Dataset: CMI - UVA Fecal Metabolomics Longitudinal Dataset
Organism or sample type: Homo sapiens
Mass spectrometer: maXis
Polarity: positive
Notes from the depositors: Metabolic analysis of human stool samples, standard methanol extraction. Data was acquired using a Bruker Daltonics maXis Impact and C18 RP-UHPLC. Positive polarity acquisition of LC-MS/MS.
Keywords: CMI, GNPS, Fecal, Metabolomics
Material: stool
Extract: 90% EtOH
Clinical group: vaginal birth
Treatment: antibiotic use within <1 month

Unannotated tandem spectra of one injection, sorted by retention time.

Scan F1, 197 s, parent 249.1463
{"peakList": {"95.054": 23, "95.083": 16, "97.073": 14, "98.974": 16, "106.114": 13, "117.104": 20, "124.088": 16, "137.978": 19, "147.046": 14, "149.132": 19, "152.065": 17, "160.994": 19, "195.098": 17, "195.140": 14, "196.180": 15, "202.158": 17, "207.786": 15, "208.073": 14, "215.141": 13, "228.048": 13, "246.065": 13, "249.149": 100}}

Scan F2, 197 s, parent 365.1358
{"peakList": {"99.043": 17, "105.032": 11, "105.069": 13, "109.099": 13, "123.083": 16, "148.114": 12, "195.105": 13, "197.009": 9, "213.111": 15, "227.131": 14, "233.172": 13, "257.204": 9, "270.153": 10, "283.082": 10, "285.066": 10, "293.711": 9, "328.231": 10, "332.734": 10, "345.210": 9, "363.186": 25, "363.235": 10, "365.137": 100}}

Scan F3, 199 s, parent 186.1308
{"peakList": {"75.024": 21, "78.004": 17, "84.045": 13, "84.960": 51, "85.030": 28, "93.038": 10, "98.058": 11, "99.970": 10, "105.034": 12, "111.082": 10, "115.056": 14, "119.036": 10, "125.076": 10, "125.969": 11, "127.094": 70, "135.911": 14, "140.095": 13, "141.959": 12, "145.106": 23, "163.116": 100, "164.112": 15, "181.129": 28}}

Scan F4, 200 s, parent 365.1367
{"peakList": {"83.088": 8, "94.074": 8, "118.066": 6, "135.118": 8, "146.109": 6, "149.060": 5, "194.942": 8, "199.030": 7, "216.160": 7, "235.130": 8, "236.171": 8, "239.179": 6, "262.153": 7, "267.150": 6, "309.103": 7, "317.143": 6, "327.692": 7, "328.111": 6, "349.252": 9, "354.149": 7, "363.185": 15, "365.137": 100}}

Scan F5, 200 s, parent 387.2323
{"peakList": {"83.084": 23, "95.048": 11, "95.089": 13, "97.101": 9, "99.079": 8, "121.068": 9, "125.094": 22, "189.108": 8, "197.009": 9, "203.135": 10, "206.188": 12, "214.131": 9, "233.118": 8, "237.195": 9, "243.137": 8, "296.145": 8, "327.211": 8, "349.255": 10, "369.235": 11, "373.223": 9, "385.274": 14, "387.233": 100}}

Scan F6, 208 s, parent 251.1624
{"peakList": {"88.969": 4, "107.032": 3, "120.994": 3, "122.092": 3, "128.989": 3, "134.047": 39, "134.108": 3, "140.026": 3, "149.999": 6, "165.023": 11, "167.026": 9, "182.050": 100, "183.055": 7, "184.048": 6, "184.091": 3, "194.048": 16, "209.082": 5, "214.103": 3, "229.095": 3, "233.149": 5, "249.142": 3, "251.161": 34}}

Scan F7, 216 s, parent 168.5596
{"peakList": {"77.043": 4, "78.040": 6, "100.871": 4, "102.969": 3, "104.856": 3, "105.005": 4, "105.033": 100, "106.037": 5, "112.990": 13, "114.048": 4, "115.005": 12, "123.116": 3, "127.007": 3, "131.002": 4, "133.017": 9, "133.036": 3, "148.978": 3, "150.138": 3, "151.026": 6, "163.023": 3, "166.057": 18, "167.057": 4}}

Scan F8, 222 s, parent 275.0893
{"peakList": {"79.053": 10, "89.058": 7, "95.084": 14, "105.030": 11, "105.075": 7, "114.127": 8, "121.103": 11, "125.097": 8, "157.007": 8, "177.054": 8, "179.970": 9, "185.144": 8, "189.119": 10, "200.105": 9, "203.084": 8, "204.054": 8, "217.149": 16, "232.128": 9, "232.209": 8, "242.114": 9, "247.049": 8, "275.091": 100}}

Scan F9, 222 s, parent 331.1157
{"peakList": {"87.044": 4, "95.089": 5, "105.033": 11, "149.059": 100, "155.103": 5, "163.112": 7, "167.108": 6, "179.101": 5, "184.172": 4, "193.126": 4, "245.076": 6, "263.078": 5, "275.203": 5, "279.228": 4, "280.134": 5, "286.147": 16, "291.117": 5, "292.131": 7, "314.275": 5, "329.163": 6, "329.224": 5, "331.119": 88}}

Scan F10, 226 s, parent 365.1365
{"peakList": {"117.030": 3, "125.102": 4, "149.016": 4, "151.114": 4, "160.994": 3, "174.084": 4, "187.147": 6, "191.103": 3, "215.025": 5, "217.079": 4, "258.099": 6, "260.097": 4, "317.160": 13, "320.186": 10, "327.729": 3, "329.209": 4, "349.220": 4, "363.181": 7, "363.214": 9, "363.262": 7, "363.306": 5, "365.139": 100}}

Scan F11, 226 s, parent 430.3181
{"peakList": {"79.055": 10, "93.070": 11, "97.103": 10, "109.102": 8, "121.101": 10, "125.098": 8, "150.101": 6, "157.121": 6, "221.086": 8, "227.123": 15, "227.206": 8, "245.138": 6, "262.135": 6, "272.061": 6, "280.198": 7, "301.179": 8, "326.228": 6, "332.278": 7, "339.073": 6, "428.230": 12, "428.297": 6, "430.316": 100}}

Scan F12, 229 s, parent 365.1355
{"peakList": {"77.003": 4, "122.097": 5, "127.111": 5, "130.062": 5, "172.057": 5, "179.002": 11, "181.046": 4, "181.133": 8, "182.135": 5, "183.113": 4, "209.119": 5, "211.033": 7, "219.051": 4, "249.239": 5, "299.142": 5, "302.171": 6, "304.219": 5, "320.198": 6, "346.276": 7, "348.302": 5, "363.314": 6, "365.138": 100}}

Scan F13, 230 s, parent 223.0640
{"peakList": {"82.072": 14, "86.957": 12, "110.978": 15, "125.069": 16, "125.095": 13, "133.011": 14, "135.012": 14, "135.076": 15, "141.959": 15, "146.042": 16, "151.023": 31, "159.020": 12, "178.964": 13, "189.017": 20, "191.001": 91, "193.101": 18, "194.979": 14, "200.967": 13, "205.156": 13, "207.033": 100, "209.011": 98, "223.061": 90}}

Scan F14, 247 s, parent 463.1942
{"peakList": {"91.039": 6, "95.088": 6, "117.070": 8, "123.046": 6, "141.016": 5, "147.090": 5, "151.149": 5, "183.116": 6, "197.007": 5, "231.143": 8, "238.098": 6, "247.171": 6, "253.144": 6, "269.136": 13, "308.160": 6, "322.180": 8, "332.210": 7, "347.112": 6, "356.112": 6, "377.286": 6, "461.292": 13, "463.197": 100}}

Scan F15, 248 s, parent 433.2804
{"peakList": {"81.068": 3, "93.073": 4, "95.087": 3, "129.074": 3, "137.046": 100, "138.050": 4, "149.065": 4, "156.042": 3, "159.114": 6, "165.088": 3, "191.148": 3, "215.182": 4, "224.132": 3, "395.086": 3, "397.146": 3, "413.311": 3, "415.236": 3, "415.271": 11, "415.327": 5, "431.235": 4, "431.281": 3, "433.281": 25}}

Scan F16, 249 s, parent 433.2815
{"peakList": {"77.997": 3, "95.085": 3, "105.072": 3, "110.035": 3, "118.085": 6, "119.039": 3, "136.060": 3, "137.045": 100, "138.062": 3, "160.967": 3, "171.115": 3, "173.132": 3, "199.063": 3, "247.134": 3, "256.214": 3, "348.222": 3, "351.200": 3, "397.299": 3, "399.329": 4, "415.261": 8, "415.329": 3, "433.281": 32}}

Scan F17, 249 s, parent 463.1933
{"peakList": {"124.114": 7, "126.070": 7, "135.081": 9, "140.015": 6, "153.054": 7, "164.116": 7, "169.105": 10, "213.046": 6, "247.097": 8, "250.252": 6, "291.125": 8, "307.096": 6, "341.184": 8, "347.206": 7, "367.278": 7, "369.185": 7, "393.202": 7, "417.340": 7, "427.322": 9, "428.311": 6, "461.150": 7, "463.196": 100}}

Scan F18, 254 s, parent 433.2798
{"peakList": {"81.069": 4, "110.041": 2, "119.039": 5, "133.097": 3, "137.047": 100, "138.043": 4, "141.129": 4, "142.076": 3, "143.031": 3, "149.099": 3, "180.107": 3, "198.125": 3, "249.013": 3, "289.179": 4, "321.115": 2, "321.217": 3, "327.180": 3, "415.274": 45, "415.322": 3, "416.275": 8, "431.231": 4, "433.281": 34}}

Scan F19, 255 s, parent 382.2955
{"peakList": {"79.055": 49, "81.067": 49, "85.026": 86, "98.062": 75, "99.045": 51, "107.088": 65, "113.095": 46, "122.097": 46, "135.020": 100, "139.004": 47, "178.158": 51, "187.146": 61, "203.175": 87, "221.117": 48, "231.140": 47, "233.155": 52, "235.168": 47, "327.146": 46, "333.696": 63, "335.015": 47, "336.226": 60, "366.178": 55}}

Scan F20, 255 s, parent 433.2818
{"peakList": {"95.083": 3, "105.070": 4, "110.035": 4, "115.060": 2, "119.085": 2, "137.045": 100, "138.051": 4, "142.050": 2, "185.131": 2, "279.227": 3, "297.251": 3, "320.173": 2, "324.246": 3, "356.156": 2, "384.293": 3, "395.294": 3, "414.157": 2, "415.273": 29, "416.272": 6, "431.240": 3, "431.282": 2, "433.280": 46}}

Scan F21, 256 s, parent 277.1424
{"peakList": {"91.053": 6, "95.045": 6, "99.042": 6, "116.063": 9, "127.038": 7, "130.065": 9, "135.042": 7, "137.081": 7, "163.112": 10, "166.126": 7, "174.029": 7, "185.070": 7, "190.071": 8, "212.214": 8, "221.192": 9, "225.109": 7, "230.885": 7, "235.131": 10, "239.064": 7, "254.113": 7, "255.102": 7, "277.144": 100}}

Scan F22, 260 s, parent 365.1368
{"peakList": {"87.081": 6, "93.064": 7, "95.016": 6, "119.081": 6, "135.019": 12, "137.052": 7, "140.072": 8, "165.021": 9, "187.144": 6, "212.138": 7, "215.154": 9, "265.992": 7, "269.183": 8, "283.159": 9, "285.177": 7, "301.231": 6, "338.947": 6, "347.315": 7, "363.180": 6, "363.211": 10, "363.318": 7, "365.140": 100}}

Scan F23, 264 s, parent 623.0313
{"peakList": {"95.046": 54, "138.053": 55, "145.073": 36, "145.104": 44, "162.110": 50, "186.968": 68, "212.917": 54, "227.122": 36, "228.910": 37, "245.935": 69, "247.935": 46, "254.925": 38, "265.944": 41, "289.941": 40, "290.926": 70, "331.953": 74, "373.970": 49, "413.977": 40, "477.986": 41, "540.011": 44, "621.425": 37, "623.029": 100}}

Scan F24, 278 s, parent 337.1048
{"peakList": {"77.038": 1, "91.053": 2, "115.052": 2, "130.060": 3, "174.125": 2, "176.073": 2, "177.077": 3, "195.110": 2, "212.822": 2, "222.073": 2, "251.129": 2, "263.085": 2, "275.208": 2, "276.226": 2, "280.132": 2, "295.157": 2, "308.111": 3, "317.209": 2, "321.191": 2, "335.145": 2, "335.220": 78, "337.106": 100}}

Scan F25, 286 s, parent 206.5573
{"peakList": {"77.038": 9, "78.040": 3, "81.034": 4, "105.033": 100, "105.068": 3, "106.036": 3, "108.083": 4, "110.953": 3, "117.004": 3, "121.064": 3, "126.983": 3, "147.982": 3, "148.092": 3, "150.130": 3, "160.990": 10, "162.064": 2, "179.000": 8, "192.998": 3, "194.937": 3, "197.014": 22, "198.014": 3, "204.054": 8}}

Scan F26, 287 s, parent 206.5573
{"peakList": {"77.038": 6, "84.961": 3, "94.063": 4, "95.049": 8, "95.087": 3, "105.033": 100, "106.038": 4, "116.997": 7, "126.982": 5, "136.109": 3, "149.984": 4, "150.126": 4, "150.985": 7, "160.991": 18, "179.002": 37, "180.006": 8, "184.003": 5, "195.005": 5, "195.028": 3, "195.053": 10, "197.011": 31, "198.027": 5}}

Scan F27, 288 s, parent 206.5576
{"peakList": {"77.039": 7, "95.048": 3, "99.135": 2, "100.998": 3, "105.033": 100, "106.036": 5, "108.942": 3, "116.997": 3, "118.980": 3, "131.955": 3, "137.028": 2, "147.986": 3, "150.128": 2, "160.991": 10, "165.994": 3, "179.004": 17, "180.004": 6, "191.065": 4, "192.176": 4, "197.015": 20}}

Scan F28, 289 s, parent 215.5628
{"peakList": {"77.040": 23, "85.103": 14, "99.040": 12, "105.032": 100, "115.967": 7, "116.997": 12, "149.943": 19, "154.962": 9, "160.994": 55, "169.070": 9, "172.976": 10, "173.152": 32, "177.090": 16, "179.003": 45, "180.008": 13, "197.012": 65, "198.019": 13, "200.983": 8}}

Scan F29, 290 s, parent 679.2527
{"peakList": {"137.045": 4, "145.067": 4, "160.989": 8, "163.115": 4, "164.986": 4, "177.106": 4, "179.003": 8, "211.162": 5, "241.042": 4, "267.052": 4, "295.224": 4, "337.105": 54, "338.109": 14, "365.137": 100, "366.138": 21, "405.727": 4, "555.235": 4, "597.932": 6, "619.226": 24, "620.237": 4, "635.195": 8, "637.228": 4}}

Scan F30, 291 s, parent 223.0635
{"peakList": {"93.067": 31, "105.032": 30, "131.002": 30, "149.056": 28, "149.989": 33, "160.949": 39, "160.993": 39, "161.994": 34, "162.022": 26, "171.995": 27, "173.997": 30, "178.970": 43, "186.029": 30, "188.106": 46, "191.002": 45, "191.997": 25, "207.037": 98, "208.035": 52, "209.010": 100, "210.014": 45, "210.121": 27, "223.063": 55}}

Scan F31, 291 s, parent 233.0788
{"peakList": {"88.046": 8, "102.951": 4, "103.079": 8, "107.928": 8, "115.049": 4, "155.143": 8, "162.074": 8, "170.981": 8, "173.155": 32, "176.106": 8, "178.994": 5, "183.020": 4, "191.035": 8, "197.009": 10, "223.106": 6, "233.081": 100}}

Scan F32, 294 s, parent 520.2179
{"peakList": {"99.042": 3, "105.032": 24, "106.038": 4, "117.069": 2, "124.999": 3, "149.060": 100, "150.063": 10, "163.021": 2, "184.073": 13, "193.086": 17, "194.089": 2, "229.919": 2, "251.125": 2, "271.074": 4, "288.147": 3, "293.099": 9, "331.908": 2, "337.129": 9, "350.292": 2, "366.937": 3, "403.377": 2, "463.665": 3}}

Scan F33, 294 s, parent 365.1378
{"peakList": {"105.065": 8, "121.104": 9, "130.069": 14, "132.056": 8, "133.088": 11, "163.053": 8, "165.093": 10, "167.073": 8, "198.020": 10, "212.036": 10, "215.022": 9, "242.046": 8, "243.105": 11, "245.117": 10, "271.078": 10, "306.113": 9, "335.219": 8, "336.195": 11, "341.136": 22, "356.254": 12, "363.303": 8, "365.138": 100}}

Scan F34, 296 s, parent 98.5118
{"peakList": {"85.024": 22, "87.005": 100, "90.950": 71, "96.057": 51, "96.088": 51}}

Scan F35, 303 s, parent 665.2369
{"peakList": {"105.035": 10, "133.084": 7, "147.063": 8, "160.119": 7, "168.110": 6, "189.093": 7, "192.892": 6, "205.098": 6, "217.026": 6, "241.078": 8, "269.080": 8, "291.201": 7, "337.103": 100, "338.111": 29, "339.110": 12, "350.804": 7, "351.124": 100, "352.129": 24, "386.249": 7, "483.115": 7, "549.762": 8, "562.304": 10}}

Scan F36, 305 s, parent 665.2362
{"peakList": {"89.059": 15, "102.067": 4, "109.101": 4, "113.060": 4, "124.084": 3, "133.086": 5, "146.101": 3, "177.115": 4, "210.098": 3, "232.126": 4, "243.123": 3, "325.331": 3, "337.105": 80, "338.108": 20, "351.120": 100, "351.178": 3, "352.088": 3, "352.124": 28, "355.137": 3, "441.130": 3, "455.992": 3, "616.351": 3}}

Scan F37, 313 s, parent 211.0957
{"peakList": {"84.955": 7, "97.993": 11, "105.035": 52, "106.039": 10, "109.053": 12, "133.013": 8, "133.038": 8, "141.086": 6, "149.060": 100, "151.056": 12, "151.114": 11, "165.103": 9, "168.139": 7, "182.976": 7, "186.984": 12, "192.106": 18, "195.132": 9, "201.982": 17}}

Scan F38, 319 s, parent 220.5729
{"peakList": {"77.038": 7, "81.031": 8, "105.033": 100, "108.971": 12, "116.998": 6, "119.087": 8, "139.043": 9, "147.082": 9, "148.988": 6, "149.198": 6, "150.980": 6, "154.988": 8, "160.989": 19, "163.078": 7, "178.086": 7, "179.004": 21, "180.004": 6, "192.123": 10, "194.968": 7, "197.000": 15, "212.986": 11, "215.022": 29}}

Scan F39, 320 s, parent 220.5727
{"peakList": {"77.037": 14, "81.069": 14, "84.994": 6, "105.034": 100, "106.038": 25, "116.998": 7, "131.975": 8, "132.973": 8, "151.075": 8, "160.994": 12, "170.990": 6, "179.004": 27, "182.981": 7, "191.979": 9, "197.011": 19, "209.055": 9, "210.994": 6, "212.982": 7, "215.024": 18, "216.027": 7, "216.949": 9, "218.064": 12}}

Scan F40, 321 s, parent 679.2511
{"peakList": {"89.058": 1, "105.034": 1, "335.215": 2, "337.106": 100, "338.108": 25, "339.111": 3, "339.157": 1, "365.137": 56, "366.139": 13, "367.137": 2, "660.492": 1, "677.342": 1}}

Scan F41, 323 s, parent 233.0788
{"peakList": {"92.898": 9, "101.019": 9, "105.033": 68, "109.028": 11, "159.009": 8, "160.977": 9, "162.094": 8, "163.037": 13, "169.109": 7, "179.000": 35, "210.129": 12, "211.063": 12, "222.105": 14, "233.080": 100}}

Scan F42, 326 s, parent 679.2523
{"peakList": {"105.032": 2, "144.077": 2, "155.826": 2, "163.075": 3, "183.081": 2, "233.071": 3, "319.196": 4, "335.185": 3, "335.228": 2, "337.029": 2, "337.104": 73, "337.207": 8, "338.105": 15, "351.183": 2, "365.072": 2, "365.137": 100, "366.139": 17, "373.234": 2, "617.354": 2, "676.396": 3, "677.321": 2, "677.421": 2}}

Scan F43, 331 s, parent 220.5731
{"peakList": {"77.037": 4, "95.056": 3, "105.034": 100, "105.072": 5, "134.108": 3, "150.984": 4, "151.988": 3, "160.995": 7, "163.077": 18, "172.994": 4, "179.000": 16, "180.004": 4, "180.959": 4, "197.009": 20, "203.151": 4, "204.972": 3, "209.067": 8, "211.028": 4, "215.023": 14, "216.024": 4, "218.067": 7, "219.013": 4}}

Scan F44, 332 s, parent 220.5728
{"peakList": {"77.038": 24, "81.035": 7, "95.053": 4, "105.033": 100, "137.059": 4, "137.134": 5, "145.021": 4, "150.991": 8, "152.095": 6, "160.992": 10, "163.075": 20, "164.087": 5, "179.001": 7, "182.956": 4, "188.116": 5, "193.026": 4, "197.015": 20, "198.013": 7, "200.058": 4, "205.158": 4, "209.066": 9, "215.023": 27}}

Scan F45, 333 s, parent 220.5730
{"peakList": {"77.038": 12, "78.039": 3, "80.058": 3, "93.076": 3, "95.048": 3, "105.001": 4, "105.033": 100, "106.034": 6, "117.007": 4, "132.971": 7, "160.993": 9, "164.998": 4, "168.004": 4, "179.002": 16, "180.003": 3, "197.012": 22, "208.010": 3, "209.068": 6, "212.987": 4, "215.021": 15, "216.031": 3, "219.011": 3}}

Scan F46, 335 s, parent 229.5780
{"peakList": {"83.933": 5, "104.937": 4, "105.033": 100, "106.035": 6, "118.980": 6, "149.014": 5, "152.985": 4, "155.085": 5, "159.031": 5, "160.993": 22, "163.078": 9, "175.034": 4, "175.097": 5, "179.002": 12, "179.983": 5, "190.969": 5, "191.110": 5, "195.054": 5, "197.011": 33, "200.056": 6, "215.022": 21, "218.068": 8}}

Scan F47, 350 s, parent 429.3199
{"peakList": {"80.054": 4, "84.046": 1, "85.100": 2, "89.061": 5, "107.069": 1, "109.094": 1, "133.084": 3, "135.081": 1, "144.078": 1, "155.100": 1, "158.042": 1, "162.104": 1, "166.082": 1, "177.117": 3, "192.187": 1, "207.054": 2, "251.076": 1, "291.204": 1, "302.094": 1, "409.355": 1, "427.795": 1, "429.320": 100}}

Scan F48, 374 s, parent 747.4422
{"peakList": {"85.100": 1, "89.060": 5, "133.084": 5, "159.021": 1, "177.113": 2, "179.068": 8, "221.137": 2, "259.034": 7, "287.103": 2, "315.097": 9, "333.106": 7, "343.168": 1, "371.162": 2, "389.170": 9, "390.170": 3, "445.234": 100, "446.237": 23, "447.240": 4, "729.538": 3, "730.529": 1}}

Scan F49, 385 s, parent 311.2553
{"peakList": {"93.072": 5, "124.956": 5, "133.082": 6, "143.054": 7, "149.055": 4, "167.127": 4, "181.012": 10, "189.166": 4, "207.097": 11, "216.146": 6, "217.199": 6, "223.159": 8, "234.077": 4, "254.092": 7, "271.069": 10, "274.181": 6, "287.019": 4, "291.143": 6, "291.882": 6, "297.244": 8, "311.258": 100}}

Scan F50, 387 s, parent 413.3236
{"peakList": {"83.081": 2, "89.059": 2, "91.052": 3, "111.045": 2, "123.080": 3, "128.066": 2, "152.994": 2, "171.101": 2, "202.030": 2, "225.011": 2, "251.125": 2, "258.181": 2, "269.246": 1, "273.177": 3, "277.289": 2, "278.289": 2, "327.256": 1, "331.279": 2, "335.193": 1, "378.080": 1, "386.282": 2, "413.324": 100}}

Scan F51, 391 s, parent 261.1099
{"peakList": {"95.011": 14, "97.027": 7, "154.939": 9, "163.011": 12, "201.021": 12, "207.162": 18, "221.079": 14, "243.176": 7, "243.213": 11, "261.114": 100}}

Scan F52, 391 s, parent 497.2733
{"peakList": {"82.944": 6, "99.043": 5, "109.065": 5, "109.099": 11, "133.087": 5, "135.089": 5, "138.988": 6, "187.038": 5, "195.124": 7, "202.956": 7, "210.144": 5, "261.173": 5, "266.204": 5, "285.168": 8, "303.189": 14, "337.226": 5, "418.245": 5, "432.316": 7, "473.165": 5, "494.410": 5, "495.344": 7, "497.278": 100}}

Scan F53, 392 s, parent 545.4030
{"peakList": {"92.058": 3, "97.099": 3, "101.024": 4, "109.063": 3, "111.114": 4, "139.003": 4, "151.943": 3, "197.009": 3, "249.152": 5, "250.894": 4, "337.115": 3, "365.126": 4, "411.166": 3, "452.477": 3, "453.284": 4, "485.354": 3, "507.490": 6, "537.696": 4, "542.495": 6, "543.328": 4, "543.412": 5, "545.403": 100}}

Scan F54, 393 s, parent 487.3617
{"peakList": {"95.086": 5, "135.080": 2, "147.081": 3, "151.119": 3, "155.088": 3, "211.120": 2, "221.091": 2, "222.098": 2, "223.208": 2, "228.079": 3, "277.145": 3, "305.054": 2, "360.290": 2, "382.197": 3, "385.239": 2, "401.729": 2, "444.185": 2, "485.119": 14, "485.294": 3, "485.362": 4, "485.414": 2, "487.361": 100}}

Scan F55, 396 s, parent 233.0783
{"peakList": {"115.077": 5, "123.077": 8, "135.047": 8, "174.984": 6, "179.002": 8, "184.932": 13, "185.966": 7, "192.968": 6, "200.968": 7, "215.021": 12, "217.015": 8, "223.014": 7, "233.081": 100}}

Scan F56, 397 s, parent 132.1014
{"peakList": {"83.995": 7, "86.096": 100, "90.049": 3, "97.000": 10, "115.964": 16, "132.101": 18}}

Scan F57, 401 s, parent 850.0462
{"peakList": {"135.123": 5, "175.984": 4, "185.949": 7, "227.925": 5, "248.914": 8, "249.152": 4, "254.978": 4, "260.164": 4, "267.071": 4, "380.178": 4, "411.945": 6, "431.956": 5, "457.116": 4, "565.271": 5, "655.973": 4, "675.992": 13, "788.015": 4, "807.883": 5, "808.001": 100, "808.990": 19, "848.528": 5, "850.051": 12}}

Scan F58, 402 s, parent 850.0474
{"peakList": {"154.995": 5, "155.982": 6, "161.031": 4, "181.104": 4, "184.075": 4, "189.948": 7, "227.927": 17, "228.909": 6, "236.954": 6, "243.949": 4, "247.938": 5, "248.914": 5, "294.937": 4, "299.930": 4, "365.135": 5, "404.227": 4, "451.965": 4, "563.973": 4, "655.979": 4, "675.996": 10, "808.002": 100, "809.011": 18}}

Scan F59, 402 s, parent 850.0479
{"peakList": {"111.976": 6, "155.983": 7, "175.987": 5, "182.968": 7, "212.912": 12, "216.955": 9, "227.921": 9, "234.964": 9, "235.090": 7, "245.938": 14, "246.925": 7, "248.916": 7, "288.002": 8, "299.931": 8, "450.943": 6, "523.961": 6, "543.960": 8, "655.973": 7, "675.982": 11, "693.981": 5, "807.998": 100, "809.006": 11}}

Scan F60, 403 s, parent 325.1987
{"peakList": {"94.073": 5, "95.087": 4, "103.021": 4, "109.101": 7, "124.118": 5, "131.051": 5, "132.049": 4, "135.050": 5, "135.106": 4, "138.056": 5, "151.150": 4, "173.134": 5, "183.117": 4, "189.125": 4, "246.928": 5, "254.995": 4, "261.894": 16, "262.024": 4, "273.017": 5, "279.898": 5, "291.272": 4, "325.200": 100}}

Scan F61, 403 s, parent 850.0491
{"peakList": {"106.964": 3, "153.003": 4, "164.957": 4, "167.936": 6, "185.949": 4, "225.930": 7, "227.923": 6, "228.910": 5, "245.934": 13, "246.920": 5, "258.197": 3, "299.925": 3, "320.914": 5, "324.933": 3, "341.158": 3, "451.959": 4, "563.966": 5, "675.975": 9, "808.005": 100, "809.008": 23, "810.038": 4, "850.044": 11}}

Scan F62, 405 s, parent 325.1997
{"peakList": {"85.102": 11, "95.085": 10, "113.063": 10, "115.036": 10, "123.081": 12, "140.171": 13, "143.084": 9, "165.055": 17, "179.068": 11, "187.148": 10, "193.194": 11, "205.065": 22, "209.087": 9, "249.073": 12, "258.887": 12, "261.896": 20, "289.176": 10, "302.154": 12, "323.148": 13, "323.208": 13, "323.251": 11, "325.196": 100}}

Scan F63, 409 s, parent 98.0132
{"peakList": {"78.997": 28, "88.004": 100, "95.993": 5}}
